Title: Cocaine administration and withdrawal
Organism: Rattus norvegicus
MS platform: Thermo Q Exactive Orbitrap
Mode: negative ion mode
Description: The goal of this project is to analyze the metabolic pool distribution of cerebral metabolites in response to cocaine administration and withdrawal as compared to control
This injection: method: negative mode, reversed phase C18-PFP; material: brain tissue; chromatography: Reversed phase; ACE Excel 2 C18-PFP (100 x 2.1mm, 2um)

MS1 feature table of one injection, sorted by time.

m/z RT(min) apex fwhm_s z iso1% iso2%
441.1 0.79 6.2e3 3 - - -
606.0 0.80 2.3e4 3 1 34 -
658.1 0.80 2.0e4 2 1 30 -
113.0 0.80 7.9e3 5 - - -
484.4 0.80 6.6e3 3 - - -
256.2 0.81 3.5e4 2 1 14 -
335.2 0.81 2.6e4 2 1 18 -
383.2 0.81 1.9e4 2 - - -
549.0 0.81 1.8e4 2 1 26 -
601.2 0.81 1.7e4 3 1 21 9
396.2 0.81 1.4e4 2 1 32 -
845.0 0.81 1.2e4 2 1 40 -
756.4 0.81 1.1e4 2 - - -
425.1 0.81 9.2e3 2 - - -
515.2 0.81 8.6e3 3 - - -
130.1 0.81 7.8e3 2 - - -
86.1 0.81 6.1e3 2 - - -
892.8 0.82 2.1e4 2 1 33 12
132.1 0.82 1.4e4 3 - - -
181.1 0.82 1.2e4 3 - - -
201.1 0.82 1.1e4 2 - - -
146.0 0.82 8.6e3 2 - - -
424.1 0.82 8.0e3 3 - - -
443.1 0.82 6.8e3 5 - - -
620.0 0.82 6.6e3 2 - - -
705.1 0.82 5.5e3 3 - - -
292.2 0.83 1.6e4 2 1 17 16
325.1 0.83 1.3e4 2 1 34 -
238.1 0.83 8.2e3 2 - - -
194.1 0.83 7.1e3 4 - - -
334.2 0.83 5.6e3 3 - - -
168.1 0.83 5.5e3 2 - - -
236.1 0.85 2.1e4 2 1 17 -
206.1 0.85 1.1e4 2 - - -
215.1 0.85 8.7e3 2 - - -
125.0 0.85 6.7e3 2 - - -
970.2 0.85 1.6e4 2 1 40 18
359.1 0.86 1.6e4 2 1 24 8
604.9 0.86 1.4e4 2 - - -
768.0 0.86 7.7e3 3 1 74 15
